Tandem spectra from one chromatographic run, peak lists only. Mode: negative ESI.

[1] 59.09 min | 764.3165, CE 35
LARGE (>30%): [506.2239]
MEDIUM (5-30%): [488.2601 / 256.0927]
SMALL (<5%): [720.3929 / 472.3281 / 746.2708 / 454.2740]

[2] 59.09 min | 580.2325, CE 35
LARGE (>30%): [306.2137 / 307.1697 / 272.1096]
MEDIUM (5-30%): [253.0059 / 563.2504 / 562.3354 / 254.1406 / 273.0442 / 308.1920 / 255.1776 / 178.9028 / 537.2202 / 322.9966 / 271.2340 / 322.2924 / 451.1084 / 225.1702 / 553.3644]
SMALL (<5%): [549.2663 / 289.2352 / 466.3204 / 467.2235 / 210.1066 / 231.8773 / 304.0911 / 367.0565 / 418.3501 / 484.4400 / 359.2040 / 428.4915 / 409.9071 / 534.7081 / 343.1984 / 434.2802 / 180.1260 / 377.7911]

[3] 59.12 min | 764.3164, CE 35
LARGE (>30%): [506.1901]
MEDIUM (5-30%): [488.2026]
SMALL (<5%): [256.0304 / 720.4216 / 472.3438 / 746.3526 / 454.2435]

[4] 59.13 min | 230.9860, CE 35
LARGE (>30%): [213.0707 / 186.8925 / 213.9631 / 191.2099 / 169.0119 / 69.1013 / 185.0433]
MEDIUM (5-30%): [113.0491 / 216.2438]

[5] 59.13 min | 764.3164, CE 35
LARGE (>30%): [507.2276 / 506.2395]
MEDIUM (5-30%): [488.2309 / 747.4263 / 489.2542 / 256.0276 / 721.4509 / 472.3112]
SMALL (<5%): [473.3223 / 454.2399 / 257.1241]

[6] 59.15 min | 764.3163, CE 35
LARGE (>30%): [506.2518]
MEDIUM (5-30%): [488.2638]
SMALL (<5%): [256.1239 / 472.3853 / 454.2900 / 746.3584 / 720.4530]

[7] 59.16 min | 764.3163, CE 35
LARGE (>30%): [507.2252 / 506.2389]
MEDIUM (5-30%): [747.2869 / 489.2641 / 721.4745 / 488.2490 / 256.1311]
SMALL (<5%): [473.3156 / 472.2681 / 455.3300 / 454.2181]

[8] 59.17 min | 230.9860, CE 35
LARGE (>30%): [184.0673 / 213.0990 / 216.0438 / 180.9908 / 185.0288 / 146.0345]
MEDIUM (5-30%): [167.1419 / 171.0992 / 158.9774 / 220.2706 / 174.8390 / 215.1999]

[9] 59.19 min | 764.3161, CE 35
LARGE (>30%): [506.2300]
MEDIUM (5-30%): [488.2213 / 256.0851]
SMALL (<5%): [746.3698 / 472.3452 / 720.4620 / 454.2933]

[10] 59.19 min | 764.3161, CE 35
LARGE (>30%): [507.3138 / 506.2487]
MEDIUM (5-30%): [489.2059 / 747.3510 / 488.2286 / 721.4850 / 256.1182 / 473.3533]
SMALL (<5%): [454.2802 / 472.2990 / 455.2007]

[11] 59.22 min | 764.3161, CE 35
LARGE (>30%): [506.2050]
MEDIUM (5-30%): [488.2515 / 472.2974]
SMALL (<5%): [256.1812 / 720.3683 / 454.2719 / 746.3583]

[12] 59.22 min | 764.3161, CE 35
LARGE (>30%): [506.2783 / 507.2830]
MEDIUM (5-30%): [488.2382 / 747.3817 / 489.1938 / 256.2302]
SMALL (<5%): [472.2592 / 721.5165 / 454.3066 / 746.2996 / 473.2875 / 720.5300 / 343.2334 / 455.2814]

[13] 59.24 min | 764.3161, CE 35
LARGE (>30%): [508.2145 / 507.2314 / 506.2570]
MEDIUM (5-30%): [490.3360 / 748.3495 / 489.1494 / 722.4650 / 256.0997]
SMALL (<5%): [747.6281 / 454.2435 / 488.0799 / 472.1310 / 473.2333 / 455.2902]

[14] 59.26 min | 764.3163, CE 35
LARGE (>30%): [506.2657]
MEDIUM (5-30%): [488.2274]
SMALL (<5%): [472.2554 / 256.0813 / 720.3757 / 746.4451 / 454.3853]

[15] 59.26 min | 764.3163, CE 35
LARGE (>30%): [506.2130 / 507.3152]
MEDIUM (5-30%): [488.2271 / 747.3254 / 256.0881 / 472.2904 / 489.3018 / 721.4417]
SMALL (<5%): [746.3255 / 454.2753 / 473.2701 / 720.2654 / 238.0271 / 343.1710 / 257.2180]

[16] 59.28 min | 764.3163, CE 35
LARGE (>30%): [508.2452 / 507.2610]
MEDIUM (5-30%): [506.2813 / 490.2898 / 748.2409 / 722.4692 / 256.0592 / 472.4123]
SMALL (<5%): [489.3025 / 454.2699 / 488.5685 / 473.4429]

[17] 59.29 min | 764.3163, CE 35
LARGE (>30%): [506.2177]
MEDIUM (5-30%): [488.2122]
SMALL (<5%): [256.0963 / 472.1708 / 746.3964 / 454.2690 / 720.4265]

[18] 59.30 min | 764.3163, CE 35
LARGE (>30%): [506.1970 / 507.3118]
MEDIUM (5-30%): [488.2194 / 747.3616 / 256.1600 / 489.2490 / 721.4465 / 472.2644]
SMALL (<5%): [746.3817 / 454.3155 / 720.3958 / 473.2980]

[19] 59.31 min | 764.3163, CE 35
LARGE (>30%): [508.2450 / 507.3463 / 506.2613]
MEDIUM (5-30%): [490.2380 / 748.2512 / 489.2556 / 722.4517 / 256.1133 / 472.3281 / 721.4435]
SMALL (<5%): [747.3257 / 455.3186 / 488.1949 / 257.1318 / 454.2215 / 344.1949 / 473.2830 / 258.2000]

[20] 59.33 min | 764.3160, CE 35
LARGE (>30%): [506.2043]
MEDIUM (5-30%): [488.2210]
SMALL (<5%): [256.1494 / 472.2903 / 720.3568 / 454.2651 / 746.3724]

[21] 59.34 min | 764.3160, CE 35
LARGE (>30%): [507.2351 / 506.2617]
MEDIUM (5-30%): [489.3402 / 747.3602 / 721.5467 / 488.2644 / 256.2010]
SMALL (<5%): [746.5729 / 455.4043 / 473.2599 / 454.3788 / 257.1729]

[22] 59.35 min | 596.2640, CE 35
LARGE (>30%): [564.2093 / 272.0990 / 254.1517 / 306.1846]
MEDIUM (5-30%): [323.2917 / 179.1251 / 291.2223 / 578.3204 / 546.2844]
SMALL (<5%): [435.2756 / 210.1589 / 536.5299 / 288.2255]

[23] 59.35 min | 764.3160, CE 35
LARGE (>30%): [508.3181 / 507.1888 / 506.2573]
MEDIUM (5-30%): [490.3176 / 748.4383 / 747.2736 / 722.3637 / 256.1277 / 489.2227 / 488.2626]
SMALL (<5%): [472.3070 / 721.2776 / 473.2521 / 454.3308 / 257.1786 / 471.5166 / 343.1575 / 456.1599 / 730.4809 / 455.3452 / 274.3004]

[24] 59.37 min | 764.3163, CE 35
LARGE (>30%): [506.2051]
MEDIUM (5-30%): [488.2740]
SMALL (<5%): [472.2756 / 256.1679 / 746.2921 / 454.3270 / 720.4705]

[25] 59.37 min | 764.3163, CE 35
LARGE (>30%): [506.2453 / 507.3188]
MEDIUM (5-30%): [488.2305 / 489.2355 / 747.3555 / 721.3741 / 256.1659]
SMALL (<5%): [472.2295 / 473.3748 / 455.3876 / 454.2784 / 343.2866 / 746.4501 / 720.4394 / 471.3436 / 257.1019 / 703.2535]

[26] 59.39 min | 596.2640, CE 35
LARGE (>30%): [565.2539 / 272.0833 / 564.2670 / 254.0971 / 273.1603]
MEDIUM (5-30%): [306.1991 / 323.1892 / 324.2025 / 255.0958 / 579.1862 / 210.1665 / 547.2903 / 578.2332 / 179.0328 / 546.2353 / 291.2283 / 436.3237 / 307.2327]
SMALL (<5%): [435.3896 / 401.1898 / 553.3320 / 536.3743 / 288.3267]

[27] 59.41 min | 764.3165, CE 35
LARGE (>30%): [506.2209]
MEDIUM (5-30%): [488.2422]
SMALL (<5%): [472.2471 / 256.1275 / 454.2732 / 720.3599 / 746.4070]

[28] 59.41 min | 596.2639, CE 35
LARGE (>30%): [564.3093 / 272.1801 / 254.1460]
MEDIUM (5-30%): [323.1821 / 306.1619 / 546.2658 / 291.1760 / 578.1923 / 210.0282 / 435.3713 / 178.9997]
SMALL (<5%): [288.0895]

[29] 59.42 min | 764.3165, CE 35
LARGE (>30%): [507.2009 / 506.2313]
MEDIUM (5-30%): [489.3129 / 747.1494 / 488.2250 / 721.3568]
SMALL (<5%): [454.1298 / 473.4335 / 455.2815 / 256.1457 / 472.3743]

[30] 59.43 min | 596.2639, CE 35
LARGE (>30%): [564.2774 / 272.1734 / 565.2729 / 254.0467 / 306.1511]
MEDIUM (5-30%): [323.1666 / 273.1421 / 579.3483 / 435.3727 / 578.1277 / 210.1660 / 546.2823 / 255.2025 / 179.1235 / 324.3131 / 291.2256 / 288.0827 / 547.3196]
SMALL (<5%): [307.2598 / 552.7968 / 292.2374 / 401.4468]

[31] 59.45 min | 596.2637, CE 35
LARGE (>30%): [564.2748 / 272.0851 / 254.1400 / 306.1672]
MEDIUM (5-30%): [323.3488 / 291.2137 / 435.2648 / 578.2562 / 178.9683 / 546.2955 / 210.1661]
SMALL (<5%): [288.1135]

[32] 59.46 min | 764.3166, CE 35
LARGE (>30%): [506.2211]
MEDIUM (5-30%): [488.2435]
SMALL (<5%): [472.3459 / 746.2468 / 256.1026 / 720.3627 / 454.3035]

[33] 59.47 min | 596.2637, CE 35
LARGE (>30%): [564.2455 / 272.1100 / 565.2590 / 254.0239]
MEDIUM (5-30%): [306.0891 / 273.1813 / 323.2083 / 324.1431 / 255.1102 / 179.0791 / 579.2499 / 436.2444 / 307.1185 / 209.9678 / 546.1285 / 547.2588 / 578.0699]
SMALL (<5%): [435.2996 / 364.3621 / 292.3024 / 304.1059 / 288.2993 / 566.2742 / 211.1437 / 467.2500 / 560.8692]

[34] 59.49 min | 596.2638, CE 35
LARGE (>30%): [564.2686 / 272.1784 / 254.0675]
MEDIUM (5-30%): [306.1749 / 323.2222 / 546.1197 / 578.4321 / 291.2247 / 178.9959 / 210.1221 / 435.2804]
SMALL (<5%): [577.8015 / 288.1094 / 528.3962 / 304.3300]

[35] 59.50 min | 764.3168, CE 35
LARGE (>30%): [506.2816]
MEDIUM (5-30%): [488.1812]
SMALL (<5%): [720.4622 / 256.1722 / 454.3192 / 472.2076 / 746.2972]

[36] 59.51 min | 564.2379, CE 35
LARGE (>30%): [306.1440 / 270.1000 / 272.1750 / 269.0639 / 254.0269 / 432.4146]
MEDIUM (5-30%): [520.2993 / 420.1673 / 486.2003 / 288.0601 / 545.8306 / 546.4471 / 291.1322 / 179.0328 / 431.3749 / 444.2624 / 398.0582 / 512.2120 / 502.4441]
SMALL (<5%): [435.3979 / 462.2899 / 413.3133 / 490.2507 / 343.3158 / 414.3037 / 443.2814 / 309.1830 / 542.3874 / 378.2281 / 316.1224 / 438.0662 / 549.4173 / 365.3374 / 391.4583 / 311.1180 / 265.3342]

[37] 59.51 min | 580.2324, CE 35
LARGE (>30%): [306.2275 / 307.2422 / 253.0945]
MEDIUM (5-30%): [272.2143 / 563.3071 / 273.2526 / 304.2317 / 308.3320 / 322.0072 / 485.1542 / 255.0851 / 537.2191 / 208.9267 / 178.9637 / 271.1495]
SMALL (<5%): [224.9963 / 254.1634 / 323.1210 / 288.1017 / 562.1187 / 305.0848 / 428.4524 / 292.2956 / 291.2297 / 535.0303 / 529.3105 / 519.2469 / 261.1575 / 179.8927]

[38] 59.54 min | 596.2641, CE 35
LARGE (>30%): [564.3116 / 272.1476]
MEDIUM (5-30%): [254.1375 / 306.1356 / 323.1484 / 578.2224 / 210.1696 / 291.1918 / 435.3686 / 179.0422 / 546.3204]
SMALL (<5%): [288.0460 / 415.3554]

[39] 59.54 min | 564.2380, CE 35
LARGE (>30%): [306.0786 / 270.1058 / 269.0924 / 272.2074]
MEDIUM (5-30%): [546.2721 / 254.2050 / 432.2839 / 420.2313 / 469.4224 / 178.9925 / 291.2996 / 210.0093 / 288.1105 / 520.4294 / 444.0944]
SMALL (<5%): [458.9053 / 468.4830 / 311.1473 / 450.3237 / 530.4035 / 431.2081 / 547.3467 / 399.4918 / 241.8112 / 460.4987 / 527.9302 / 512.0305 / 424.4312 / 297.9031 / 249.2518 / 347.8185]

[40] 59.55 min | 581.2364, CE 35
LARGE (>30%): [306.1100 / 307.2066 / 253.1082]
MEDIUM (5-30%): [254.1728 / 563.3540 / 304.0424 / 272.1469 / 255.1011 / 322.0452 / 308.2096 / 305.3707 / 287.9450 / 271.1406 / 273.1044]
SMALL (<5%): [225.0459 / 545.3902 / 485.3136 / 211.1786 / 289.1512 / 537.4551 / 483.9166 / 536.5484 / 230.2470 / 179.2041 / 428.3279 / 547.4541 / 384.1982 / 519.2194 / 210.1338 / 571.6727 / 236.9436 / 292.1089 / 466.4952 / 437.1210]

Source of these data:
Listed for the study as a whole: Petroselinum crispum, blank sample
Acquired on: LTQ-FT (Thermo Fisher Scientific)
This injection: tissue: root; cultivar: Paramount; organism: Petroselinum crispum; treatment: cultivation shelf grown
Title: LC-MS analysis of parsley
